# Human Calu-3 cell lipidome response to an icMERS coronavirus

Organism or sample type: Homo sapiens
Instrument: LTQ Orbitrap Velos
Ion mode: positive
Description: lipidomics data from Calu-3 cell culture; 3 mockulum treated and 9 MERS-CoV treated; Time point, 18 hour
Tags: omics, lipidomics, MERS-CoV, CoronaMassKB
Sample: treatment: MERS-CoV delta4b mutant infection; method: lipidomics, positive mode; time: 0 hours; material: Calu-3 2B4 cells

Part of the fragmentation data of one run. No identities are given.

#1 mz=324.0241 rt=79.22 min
180.1088 <6%> | 222.2197 <7%> | 249.1833 <6%> | 264.0371 <100%> | 265.0801 <54%> | 266.0303 <35%> | 278.2723 <12%> | 281.3405 <6%> | 282.1210 <14%> | 289.2202 <10%> | 296.9109 <6%> | 305.2715 <11%> | 306.3006 <71%> | 307.2249 <30%>

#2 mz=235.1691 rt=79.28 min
97.1158 <4%> | 109.1039 <5%> | 113.0253 <3%> | 151.0808 <6%> | 155.1658 <4%> | 173.1147 <4%> | 175.1888 <10%> | 177.1474 <8%> | 179.1493 <9%> | 193.0919 <100%> | 194.0915 <12%> | 199.1898 <12%> | 217.1716 <42%> | 218.1322 <4%>

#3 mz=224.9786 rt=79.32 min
109.0413 <8%> | 123.0555 <4%> | 137.1594 <7%> | 151.1270 <3%> | 165.0972 <5%> | 166.9347 <6%> | 168.1892 <14%> | 179.1350 <28%> | 183.1259 <12%> | 184.0489 <17%> | 189.1685 <7%> | 197.1136 <4%> | 207.1140 <100%> | 208.1500 <10%>

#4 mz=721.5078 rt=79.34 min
184.0768 <56%> | 485.5906 <16%> | 533.5347 <25%> | 580.7368 <27%> | 621.5778 <16%> | 639.3165 <24%> | 661.0172 <38%> | 661.9512 <57%> | 662.6445 <16%> | 677.7941 <14%> | 682.2184 <15%> | 685.9938 <16%> | 702.8607 <26%> | 703.6707 <100%>

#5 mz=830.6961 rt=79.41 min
184.0268 <100%> | 546.6998 <3%> | 573.5010 <6%> | 668.8884 <3%> | 689.8228 <14%> | 745.4828 <4%> | 769.5816 <4%> | 770.7101 <13%> | 771.7258 <10%> | 772.7895 <6%> | 787.6199 <6%> | 794.7350 <3%> | 812.7997 <15%> | 813.7996 <5%>

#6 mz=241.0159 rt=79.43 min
157.1889 <3%> | 167.1929 <2%> | 180.1479 <5%> | 180.9768 <100%> | 181.9380 <55%> | 183.0214 <12%> | 185.2205 <3%> | 195.1674 <6%> | 196.2179 <3%> | 197.1366 <2%> | 199.0242 <5%> | 223.2243 <49%> | 224.1179 <5%>

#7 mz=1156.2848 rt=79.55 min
774.8062 <85%> | 814.2137 <43%> | 826.3884 <93%> | 893.7186 <42%> | 972.2946 <41%> | 973.1766 <40%> | 1054.6556 <55%> | 1082.2146 <59%> | 1092.3397 <82%> | 1095.9556 <87%> | 1097.2562 <100%> | 1112.8625 <38%> | 1138.3164 <81%> | 1139.2142 <80%>

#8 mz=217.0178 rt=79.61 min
99.0583 <3%> | 111.0757 <8%> | 129.0985 <14%> | 155.1605 <71%> | 157.1010 <74%> | 157.9465 <15%> | 159.0552 <4%> | 171.1223 <9%> | 173.0588 <78%> | 175.2153 <6%> | 181.2231 <17%> | 189.0975 <5%> | 199.1875 <100%> | 200.2245 <10%>

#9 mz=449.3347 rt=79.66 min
85.0935 <11%> | 141.1727 <47%> | 142.1248 <26%> | 289.3627 <19%> | 290.3196 <41%> | 291.2227 <48%> | 308.0919 <17%> | 309.2422 <17%> | 375.4323 <10%> | 389.4124 <46%> | 390.4356 <9%> | 391.2313 <23%> | 431.4570 <100%> | 432.4521 <17%>

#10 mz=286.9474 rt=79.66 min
90.9553 <2%> | 104.9921 <100%> | 146.8660 <2%> | 177.0678 <26%> | 178.0797 <2%> | 179.0084 <2%> | 204.9575 <3%> | 224.9661 <3%> | 244.7532 <2%> | 270.9886 <2%>

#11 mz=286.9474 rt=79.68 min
105.0309 <100%> | 155.1110 <10%> | 177.1180 <17%> | 205.1085 <39%> | 210.0933 <6%> | 211.1790 <6%> | 213.1617 <11%> | 226.2354 <19%> | 227.1651 <21%> | 228.9191 <24%> | 241.2232 <6%> | 243.1833 <7%> | 244.1622 <16%> | 269.2515 <84%>

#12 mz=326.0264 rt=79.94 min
98.1133 <4%> | 109.1069 <4%> | 181.0616 <6%> | 182.0553 <6%> | 183.0584 <4%> | 235.1020 <4%> | 241.1940 <5%> | 265.9752 <100%> | 266.9960 <25%> | 267.8937 <10%> | 290.2594 <6%> | 291.3044 <9%> | 308.2926 <50%> | 309.2412 <22%>

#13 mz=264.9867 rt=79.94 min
221.9931 <6%> | 222.9770 <100%> | 223.9782 <76%> | 224.9790 <25%> | 247.2427 <2%> | 264.9871 <81%>

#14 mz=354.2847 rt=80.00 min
102.9971 <100%> | 137.0274 <3%> | 151.1627 <3%> | 175.0563 <55%> | 252.9733 <4%> | 267.0925 <9%> | 294.2555 <6%> | 295.1708 <3%> | 311.3614 <3%> | 312.1703 <5%> | 318.2202 <4%> | 319.2857 <3%> | 336.3074 <18%> | 337.3823 <45%>

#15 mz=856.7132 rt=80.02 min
183.9895 <100%> | 553.6031 <3%> | 573.1179 <5%> | 599.7132 <7%> | 600.8405 <8%> | 769.6603 <12%> | 774.3766 <4%> | 796.8376 <9%> | 797.8436 <35%> | 798.8212 <8%> | 799.5494 <4%> | 819.6655 <5%> | 838.9081 <10%> | 839.6477 <6%>

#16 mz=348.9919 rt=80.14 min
107.0880 <100%> | 135.9689 <83%> | 224.2457 <85%> | 225.1469 <80%> | 251.3158 <84%> | 292.0619 <85%>

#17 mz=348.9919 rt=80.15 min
85.1115 <8%> | 86.0697 <6%> | 109.1317 <6%> | 247.2441 <16%> | 261.2557 <9%> | 264.9946 <15%> | 267.1148 <8%> | 289.2665 <25%> | 291.2032 <10%> | 303.3076 <13%> | 306.9931 <18%> | 313.3077 <18%> | 321.3110 <11%> | 331.2698 <100%>

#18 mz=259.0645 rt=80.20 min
89.1059 <12%> | 137.1397 <19%> | 139.0094 <12%> | 185.1199 <14%> | 187.0852 <30%> | 199.1228 <29%> | 200.0189 <12%> | 201.0753 <36%> | 213.2639 <27%> | 217.2233 <84%> | 223.1305 <25%> | 230.0895 <32%> | 241.2523 <96%> | 242.2019 <100%>

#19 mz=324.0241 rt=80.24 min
179.0402 <11%> | 180.0431 <20%> | 197.0833 <8%> | 212.0824 <8%> | 250.1749 <8%> | 264.0779 <68%> | 265.1141 <59%> | 266.1692 <11%> | 267.1452 <9%> | 268.2461 <13%> | 288.2315 <8%> | 305.2781 <22%> | 306.2225 <100%> | 307.1092 <40%>

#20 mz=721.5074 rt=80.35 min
184.0292 <64%> | 465.9589 <13%> | 597.6335 <19%> | 616.1318 <13%> | 636.0031 <27%> | 661.4341 <100%> | 663.4665 <31%> | 679.3672 <18%> | 686.4841 <15%> | 702.7913 <14%> | 703.7144 <89%> | 704.8223 <15%> | 705.5680 <14%> | 712.9033 <14%>

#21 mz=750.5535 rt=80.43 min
184.0113 <9%> | 364.2390 <100%> | 365.3439 <8%> | 387.4047 <35%> | 390.3549 <70%> | 495.1785 <7%> | 609.6652 <14%> | 663.7070 <15%> | 665.9623 <10%> | 692.8911 <13%> | 706.5953 <11%> | 707.6477 <45%> | 715.5271 <11%> | 732.7592 <44%>

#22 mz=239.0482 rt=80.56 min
116.9679 <53%> | 117.9711 <19%> | 138.0004 <100%> | 138.9846 <10%> | 156.0111 <9%> | 162.0005 <42%> | 179.0269 <75%> | 180.0110 <11%> | 180.9950 <60%> | 182.1539 <21%> | 196.0395 <35%> | 196.1702 <7%> | 197.0408 <76%> | 222.1849 <10%>

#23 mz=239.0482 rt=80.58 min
89.0536 <4%> | 123.1159 <4%> | 132.9888 <13%> | 138.1223 <3%> | 139.1832 <3%> | 151.0612 <6%> | 179.0238 <100%> | 181.0796 <4%> | 193.1386 <12%> | 195.1652 <11%> | 196.0743 <20%> | 197.1285 <46%> | 221.1726 <61%> | 222.2267 <14%>

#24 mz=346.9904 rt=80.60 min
110.9508 <11%> | 135.0502 <11%> | 178.1756 <9%> | 193.2482 <15%> | 247.3126 <11%> | 259.1958 <12%> | 286.7109 <9%> | 288.1869 <11%> | 289.3089 <23%> | 303.2774 <19%> | 312.2787 <17%> | 319.1837 <11%> | 329.3732 <100%> | 330.2566 <19%>

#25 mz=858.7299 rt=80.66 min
184.0010 <100%> | 184.9423 <3%> | 443.5099 <2%> | 594.7620 <4%> | 602.3813 <3%> | 675.8199 <3%> | 798.7808 <11%> | 823.1636 <3%> | 840.8227 <8%> | 841.7608 <5%>

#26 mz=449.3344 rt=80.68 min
141.1170 <49%> | 142.1035 <61%> | 143.1400 <19%> | 149.0141 <14%> | 289.1332 <23%> | 290.2706 <46%> | 291.2750 <100%> | 308.3176 <16%> | 309.3794 <25%> | 389.2407 <53%> | 390.2436 <44%> | 391.1954 <29%> | 405.2184 <17%> | 432.3803 <31%>

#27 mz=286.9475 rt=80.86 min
91.9290 <3%> | 104.9921 <100%> | 177.0677 <45%>

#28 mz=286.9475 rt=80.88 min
104.9792 <100%> | 177.1169 <16%> | 195.1399 <12%> | 203.1045 <7%> | 204.8846 <8%> | 226.8693 <12%> | 228.0191 <10%> | 229.0014 <12%> | 239.0711 <13%> | 244.1007 <8%> | 245.1715 <18%> | 259.1848 <6%> | 269.2469 <46%> | 270.2637 <19%>

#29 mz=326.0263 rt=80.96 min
152.1122 <4%> | 161.9224 <4%> | 243.8384 <6%> | 252.2377 <5%> | 266.0941 <100%> | 267.0380 <46%> | 268.0966 <7%> | 280.2852 <7%> | 283.1082 <7%> | 284.1827 <13%> | 290.2316 <5%> | 307.3464 <14%> | 308.2710 <57%> | 309.3051 <12%>

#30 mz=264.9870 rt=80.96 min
221.9927 <6%> | 222.9770 <100%> | 223.9782 <79%> | 224.9790 <24%> | 247.2415 <2%> | 264.9871 <82%>
